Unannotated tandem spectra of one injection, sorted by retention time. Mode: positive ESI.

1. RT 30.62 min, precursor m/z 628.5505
71.0280,3 | 81.1030,4 | 95.0561,5 | 109.0610,3 | 183.1150,2 | 264.3311,100 |
341.2841,4 | 383.4280,4 | 411.4261,22 | 439.4040,14 | 610.6180,2

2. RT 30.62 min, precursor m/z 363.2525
57.0061,32 | 71.0310,3 | 81.0190,4 | 85.0010,2 | 89.0631,2 | 123.1650,2 |
149.0000,100 | 250.9441,9 | 307.1920,3 | 345.3840,4

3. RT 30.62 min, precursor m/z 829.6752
86.0741,10 | 124.8660,3 | 146.9261,4 | 184.0621,100 | 184.9250,12 | 186.0160,3 |
645.5980,3 | 646.5690,24 | 705.6071,2 | 770.4191,6 | 770.8840,2 | 829.6660,10

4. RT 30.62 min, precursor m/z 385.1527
72.9080,28 | 85.0710,7 | 90.9830,26 | 92.0290,7 | 93.0610,6 | 99.0630,8 |
120.9760,7 | 123.1541,8 | 148.9290,42 | 151.1201,8 | 161.9761,13 | 166.9500,38 |
167.9940,6 | 168.9621,10 | 221.0400,26 | 221.9500,9 | 223.0540,41 | 224.9960,53 |
226.1111,22 | 226.9371,100 | 227.8360,10 | 229.0050,8 | 239.0470,23 | 240.0520,9 |
240.9010,32 | 241.2870,21 | 245.9660,13 | 296.1421,6 | 297.1450,12 | 298.1320,29 |
299.0520,34 | 300.9780,26 | 327.0930,12 | 328.2880,8 | 331.1891,12 | 358.9451,9

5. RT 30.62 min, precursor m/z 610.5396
66.9580,6 | 71.0421,11 | 73.0550,13 | 81.0971,18 | 90.9500,8 | 97.0520,9 |
121.0551,6 | 137.1290,6 | 149.1160,13 | 221.1940,17 | 225.2691,7 | 237.0511,10 |
239.0130,38 | 262.0700,7 | 263.2040,7 | 284.9190,34 | 299.0240,23 | 311.2431,46 |
313.3470,52 | 313.8340,9 | 326.1560,17 | 337.0600,17 | 337.3961,16 | 339.2510,24 |
354.3590,47 | 355.0981,100 | 355.6870,6 | 372.8720,9 | 415.1640,17 | 418.8480,8 |
479.6940,7 | 498.3750,8 | 514.6950,6 | 557.4520,13 | 575.2770,6 | 575.6230,73

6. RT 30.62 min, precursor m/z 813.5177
86.9400,63 | 87.9601,23 | 106.0950,4 | 127.1610,5 | 183.7980,100 | 264.2810,7 |
612.6890,5 | 795.7120,6

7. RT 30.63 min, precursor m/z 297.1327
54.9490,21 | 57.0011,28 | 69.0010,15 | 70.9871,17 | 72.9721,21 | 75.0440,4 |
78.8900,5 | 81.0571,17 | 84.9690,7 | 91.1230,18 | 92.9810,11 | 95.0881,10 |
97.0831,15 | 106.9880,7 | 109.0421,9 | 111.0890,8 | 121.0281,9 | 125.0331,7 |
133.0610,12 | 135.0670,6 | 139.0371,5 | 149.0391,4 | 160.9901,4 | 173.1501,4 |
181.0111,6 | 212.9790,5 | 225.0600,38 | 226.0701,17 | 227.0340,100 | 227.9541,4 |
228.9610,14 | 241.1220,4 | 267.0811,5 | 279.2920,7 | 281.0920,14 | 282.9750,27

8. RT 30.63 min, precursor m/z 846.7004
125.0560,4 | 146.9570,3 | 184.0441,100 | 185.1531,2 | 280.1910,12 | 298.1260,4 |
316.3450,6 | 368.3900,8 | 422.3380,6 | 440.2320,2 | 648.2980,2 | 648.6740,56 |
663.6550,10 | 666.6440,41 | 667.2030,3 | 684.7460,11 | 787.4990,17 | 787.9791,2

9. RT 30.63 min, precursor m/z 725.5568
70.9250,4 | 86.0640,9 | 95.0830,2 | 123.0870,2 | 146.8940,8 | 184.1070,4 |
216.0370,2 | 361.2430,6 | 362.2630,5 | 520.4240,3 | 542.1641,3 | 542.5861,100 |
543.6150,3 | 578.4040,2 | 601.4630,4 | 666.5521,75 | 707.5260,3

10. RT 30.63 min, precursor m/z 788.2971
183.9490,100 | 185.0510,61 | 770.7441,2

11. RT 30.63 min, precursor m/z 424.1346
56.9631,10 | 70.9860,3 | 72.0411,2 | 81.0690,5 | 83.0871,4 | 89.0020,6 |
99.0581,100 | 129.0911,3 | 133.0420,9 | 142.0100,2 | 143.0360,3 | 164.8510,3 |
166.0720,4 | 171.0600,3 | 177.1760,3 | 191.0211,3 | 201.9340,4 | 203.1300,3 |
212.2690,2 | 223.1790,3 | 239.1300,10 | 243.9920,3 | 254.8710,2 | 284.0510,3 |
292.8880,3 | 319.2201,3 | 340.8700,3 | 348.3820,3 | 351.8970,7 | 353.6530,14 |
354.7140,3 | 381.8520,4 | 402.4590,2 | 406.8470,2 | 409.0520,3

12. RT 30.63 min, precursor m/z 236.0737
55.9530,6 | 56.9821,27 | 58.0051,10 | 77.0200,10 | 84.9220,2 | 95.0510,50 |
102.0680,8 | 103.9770,10 | 107.0450,4 | 112.9570,3 | 114.9370,2 | 123.1000,3 |
133.1350,8 | 135.1161,6 | 138.0500,2 | 140.9740,52 | 143.1521,2 | 146.9441,2 |
149.9221,2 | 159.0570,4 | 179.0520,7 | 180.1130,37 | 219.0360,100

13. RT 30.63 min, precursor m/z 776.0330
146.9061,3 | 184.0901,100 | 185.0611,15 | 186.1161,3 | 314.3600,6 | 315.2820,15 |
316.3000,24 | 383.8040,2 | 384.6950,8 | 400.7511,2 | 426.7970,12 | 440.9930,3 |
441.7660,5 | 442.8521,3 | 468.8361,11 | 483.9070,8 | 510.1501,2 | 510.8810,26 |
514.8461,11 | 526.8380,3 | 542.8641,6 | 553.0550,5 | 564.7900,3 | 578.9091,9 |
592.3680,4 | 593.4700,3 | 605.9250,5 | 606.3141,2 | 652.5540,10 | 715.9250,12

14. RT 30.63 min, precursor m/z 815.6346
125.1031,3 | 184.1660,100 | 184.9890,34 | 185.9881,12

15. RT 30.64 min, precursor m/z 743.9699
86.0731,6 | 165.1801,3 | 166.8860,3 | 184.0210,100 | 184.9910,21 | 275.0830,5 |
293.1800,5 | 356.7930,5 | 357.2270,4 | 358.8000,4 | 384.6640,12 | 399.6900,7 |
412.7970,17 | 426.7380,10 | 427.3161,5 | 427.8010,7 | 428.8070,7 | 429.1790,5 |
454.6750,19 | 455.2220,4 | 469.6860,18 | 470.2310,6 | 483.6971,6 | 496.8061,19 |
497.3180,4 | 498.6551,3 | 510.6890,4 | 511.0521,4 | 511.6140,7 | 511.9720,22 |
525.7991,14 | 538.9150,53 | 579.0100,9 | 620.9120,46 | 701.8201,9 | 725.7390,8

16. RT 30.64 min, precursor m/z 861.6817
86.0620,7 | 146.9170,6 | 184.0870,8 | 638.6840,4 | 656.6791,2 | 678.2980,4 |
678.6580,100 | 679.2690,4 | 802.6821,46

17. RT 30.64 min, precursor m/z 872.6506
71.9031,2 | 83.0640,3 | 85.0840,4 | 86.0650,33 | 95.0921,3 | 97.0801,3 |
124.9910,3 | 146.9920,24 | 184.0181,88 | 184.9740,5 | 209.0421,3 | 264.7710,3 |
327.2580,4 | 432.5270,3 | 445.1390,3 | 450.3910,2 | 483.2230,4 | 528.1150,5 |
529.3491,6 | 546.4880,4 | 556.2720,3 | 557.7110,5 | 575.4861,4 | 655.5210,5 |
659.3690,3 | 667.6940,24 | 689.6331,61 | 690.0200,10 | 692.0920,5 | 737.7990,6 |
767.7320,3 | 777.3950,4 | 805.4191,4 | 813.6141,100 | 814.0620,8 | 854.6370,3

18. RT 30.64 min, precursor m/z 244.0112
54.9600,100 | 56.9710,4 | 57.9821,2 | 68.9671,4 | 70.9901,3 | 73.0400,25 |
81.1170,3 | 86.9340,3 | 96.0970,2 | 97.1290,3 | 99.0721,3 | 106.9400,3 |
112.0761,6 | 114.0741,3 | 116.8440,2 | 121.1511,3 | 131.9900,5 | 141.0751,3 |
141.8370,3 | 153.1821,4 | 156.0491,2 | 158.0540,2 | 160.0070,19 | 162.0380,3 |
169.9640,3 | 181.0700,3 | 188.1731,5 | 198.0460,3 | 201.1340,2 | 216.0370,11 |
219.2610,2 | 226.2621,4 | 226.9060,3

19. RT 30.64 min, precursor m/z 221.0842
57.0220,5 | 69.0471,2 | 72.9821,21 | 73.9760,3 | 74.9591,6 | 81.0360,3 |
83.0390,2 | 88.9320,3 | 91.0480,18 | 91.9580,4 | 92.9650,8 | 95.0860,3 |
96.9880,2 | 107.0790,4 | 109.0831,3 | 111.0720,3 | 121.0680,4 | 123.0320,3 |
134.9940,3 | 139.0320,2 | 148.9890,100 | 163.0800,6 | 177.1850,6 | 181.0820,2 |
195.0880,2 | 205.0840,3 | 208.9841,8

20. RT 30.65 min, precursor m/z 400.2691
56.9671,67 | 70.9990,13 | 83.0431,46 | 84.0220,11 | 85.1030,47 | 88.0590,100 |
95.1210,21 | 97.0880,13 | 99.0360,11 | 101.1100,39 | 102.0590,17 | 110.9580,39 |
118.9901,11 | 123.1470,15 | 129.0610,42 | 129.9650,12 | 137.0760,22 | 147.1000,35 |
148.9980,20 | 151.0790,12 | 165.0780,38 | 189.0750,14 | 199.0390,38 | 200.1140,23 |
221.0350,28 | 224.9501,12 | 238.8880,22 | 239.2420,20 | 249.1250,95 | 267.1690,100 |
277.1010,85 | 295.1220,40 | 300.0790,15 | 323.3421,11 | 352.2780,14 | 358.2831,13

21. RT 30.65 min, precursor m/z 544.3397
86.1140,7 | 104.0590,48 | 114.9461,4 | 124.9460,2 | 184.0860,100 | 195.2270,3 |
224.9990,2 | 245.1831,3 | 284.8030,3 | 355.2831,4 | 370.8770,2 | 383.2480,3 |
485.0310,3 | 485.4070,4 | 488.7021,2 | 509.4501,3 | 526.6071,5 | 526.9570,3

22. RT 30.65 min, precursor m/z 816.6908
184.0450,100 | 185.0331,17 | 186.0540,11

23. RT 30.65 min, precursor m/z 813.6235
183.9330,100 | 264.3030,2 | 795.6721,2

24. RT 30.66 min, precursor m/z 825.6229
86.0420,8 | 125.0001,2 | 162.9211,7 | 184.0381,100 | 185.0390,11 | 642.5571,3 |
766.6411,17

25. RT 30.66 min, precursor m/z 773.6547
86.0110,7 | 146.9660,15 | 184.0341,100 | 185.0231,15 | 186.1790,3 | 314.3250,9 |
315.3070,19 | 510.8680,3 | 570.5801,11 | 592.4930,26 | 716.4820,16

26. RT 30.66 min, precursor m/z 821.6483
86.0820,7 | 146.9330,2 | 184.0780,100 | 185.0100,16 | 638.5671,26 | 639.0740,2 |
762.6140,17

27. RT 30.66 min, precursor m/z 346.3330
56.9781,86 | 57.9750,18 | 67.0571,54 | 69.0760,26 | 69.9570,18 | 71.0461,23 |
74.9670,18 | 79.0470,17 | 81.0690,84 | 81.9920,20 | 83.0951,54 | 87.9710,25 |
92.9841,27 | 95.0710,57 | 97.1110,47 | 98.0770,18 | 99.0780,100 | 108.9530,21 |
109.9840,19 | 113.0630,29 | 121.0690,62 | 125.0850,20 | 134.1020,23 | 135.1671,55 |
137.0501,26 | 145.0091,19 | 149.0740,40 | 150.0680,18 | 151.0530,19 | 154.8010,17 |
185.1041,27 | 199.1130,25 | 206.1381,25 | 272.1790,30 | 272.7210,30 | 318.2790,22

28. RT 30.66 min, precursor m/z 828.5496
86.0660,7 | 124.9681,3 | 146.9960,2 | 184.1171,100 | 185.0811,16 | 186.1360,5 |
264.3300,2 | 265.2490,5 | 630.5901,3 | 645.5120,12 | 648.6310,3 | 769.5261,4

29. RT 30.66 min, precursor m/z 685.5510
72.9450,6 | 81.0971,5 | 91.0650,6 | 95.0820,3 | 148.9600,4 | 167.0700,9 |
183.9870,16 | 220.9840,7 | 221.9680,5 | 222.9701,4 | 224.8980,4 | 225.2030,5 |
239.0730,3 | 239.9831,3 | 264.2491,5 | 281.1741,3 | 284.8180,4 | 285.1560,4 |
285.9810,6 | 298.2010,3 | 299.0140,7 | 300.0150,3 | 340.9510,7 | 355.0270,17 |
355.9460,10 | 356.2720,8 | 358.9320,16 | 359.3661,7 | 360.0860,22 | 429.0091,8 |
430.1660,23 | 441.1581,3 | 570.5120,100 | 570.9570,9 | 649.6710,10 | 667.7350,14

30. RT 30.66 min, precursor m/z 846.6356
86.0551,7 | 104.0120,3 | 183.7820,3 | 184.0981,100 | 185.1040,5 | 280.2241,9 |
316.2460,3 | 333.9480,2 | 422.4151,4 | 608.3701,3 | 630.6560,2 | 648.6640,25 |
663.5231,3 | 666.7860,25 | 684.8170,7 | 787.6580,13

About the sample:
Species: Homo sapiens
MS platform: Orbitrap Eclipse
Study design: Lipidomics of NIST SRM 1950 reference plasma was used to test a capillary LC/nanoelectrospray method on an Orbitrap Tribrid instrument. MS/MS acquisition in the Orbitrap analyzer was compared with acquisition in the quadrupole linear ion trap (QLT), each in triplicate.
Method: MS/MS in quadrupole linear ion trap
Material: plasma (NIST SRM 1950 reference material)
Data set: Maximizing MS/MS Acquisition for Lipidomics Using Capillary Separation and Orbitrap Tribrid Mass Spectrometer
